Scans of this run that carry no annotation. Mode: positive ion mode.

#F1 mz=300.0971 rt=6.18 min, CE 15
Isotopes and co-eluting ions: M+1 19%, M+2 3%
<mz>105.027 106.035 111.073 115.006 121.052 136.057 139.006 139.056 140.060 144.045 145.050 165.007 170.996 175.069 226.082 241.046 243.051 300.097</mz>
<intensity>30 42 215 39 137 34 36 496 65 547 56 38 97 30 50 377 99 999</intensity>

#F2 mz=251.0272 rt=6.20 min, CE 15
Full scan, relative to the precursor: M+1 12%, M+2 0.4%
<mz>117.018 117.025 122.961 142.036 149.845 150.853 155.024 158.045 162.003 162.045 163.069 169.036 170.996 178.007 180.024 204.026 205.007 206.035</mz>
<intensity>564 562 500 346 423 327 423 557 557 653 327 999 437 343 480 327 442 327</intensity>

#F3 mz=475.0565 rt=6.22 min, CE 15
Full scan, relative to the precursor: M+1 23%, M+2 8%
<mz>130.036 136.817 151.050 163.972 169.054 182.797 227.996 253.037 253.042 254.045 257.049 298.078 299.346 303.038 309.360 314.111 445.318 475.056</mz>
<intensity>72 45 75 65 63 35 39 65 151 54 30 83 34 48 33 51 31 999</intensity>

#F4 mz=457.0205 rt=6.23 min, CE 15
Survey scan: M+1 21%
<mz>128.994 140.919 198.963 247.037 266.958 281.060 281.282 282.062 283.058 290.999 425.741 457.023</mz>
<intensity>22 24 20 21 23 999 26 130 21 25 22 205</intensity>

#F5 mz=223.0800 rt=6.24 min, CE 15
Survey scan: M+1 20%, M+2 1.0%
<mz>107.041 113.921 118.988 120.980 121.053 122.895 128.010 148.967 149.965 150.911 165.862 179.866 181.034 181.076 187.070 187.076 193.031 211.047</mz>
<intensity>723 615 689 999 620 517 654 620 792 758 517 482 826 517 761 505 723 723</intensity>

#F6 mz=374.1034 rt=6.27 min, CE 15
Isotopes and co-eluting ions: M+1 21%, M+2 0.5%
<mz>100.108 109.021 112.038 146.935 149.039 151.018 157.038 164.987 173.802 194.157 194.993 210.174 228.085 245.020 271.853 298.033 298.144 314.093</mz>
<intensity>975 500 619 476 619 500 785 880 714 951 500 951 833 999 619 666 928 809</intensity>

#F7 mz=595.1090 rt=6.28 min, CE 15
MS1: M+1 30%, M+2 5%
<mz>119.000 180.033 314.965 330.912 344.923 345.046 360.823 377.848 388.930 389.932 403.948 410.962 418.966 419.970 433.072 472.086 493.979 550.355</mz>
<intensity>222 172 189 183 222 205 172 178 999 211 539 183 890 581 194 355 344 178</intensity>

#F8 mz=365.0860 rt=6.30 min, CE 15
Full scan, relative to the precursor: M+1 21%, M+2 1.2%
<mz>128.010 131.033 143.027 145.044 183.043 184.120 188.046 201.048 202.989 209.014 209.049 243.080 283.163 310.077 311.075 329.077 348.087 358.858</mz>
<intensity>259 333 377 495 276 267 294 302 999 447 508 248 337 294 409 741 287 346</intensity>

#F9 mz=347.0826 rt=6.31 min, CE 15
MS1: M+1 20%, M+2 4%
<mz>119.039 122.927 131.035 141.015 147.020 147.057 149.074 171.040 187.032 191.008 201.049 209.048 243.083 244.075 269.080 311.075 329.083 347.081</mz>
<intensity>603 463 493 393 407 422 449 421 561 407 414 554 395 435 659 701 999 772</intensity>

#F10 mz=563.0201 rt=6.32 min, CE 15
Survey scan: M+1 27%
<mz>152.960 155.024 157.902 160.926 168.961 238.915 259.935 346.941 387.059 388.063 389.153 431.314 440.912 455.942 522.908 534.557 563.013 563.024</mz>
<intensity>88 106 57 77 108 56 64 56 999 142 60 82 60 126 64 57 79 197</intensity>

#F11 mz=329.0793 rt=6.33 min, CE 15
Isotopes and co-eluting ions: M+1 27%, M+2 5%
<mz>117.022 129.020 145.046 171.038 171.052 175.007 176.899 181.030 184.013 197.019 231.086 231.176 243.021 253.046 253.097 264.925 311.082 313.092</mz>
<intensity>517 436 597 482 379 597 539 379 482 517 574 356 368 562 999 574 333 368</intensity>

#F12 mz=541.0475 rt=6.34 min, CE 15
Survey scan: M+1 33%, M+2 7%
<mz>129.017 141.012 161.031 198.943 210.004 247.004 269.080 287.089 297.103 317.984 323.995 329.081 331.095 348.089 364.108 367.138 496.922 501.050</mz>
<intensity>293 293 383 464 303 343 464 394 343 303 293 596 999 313 303 484 515 545</intensity>

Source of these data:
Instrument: Waters SYNAPT G2-S
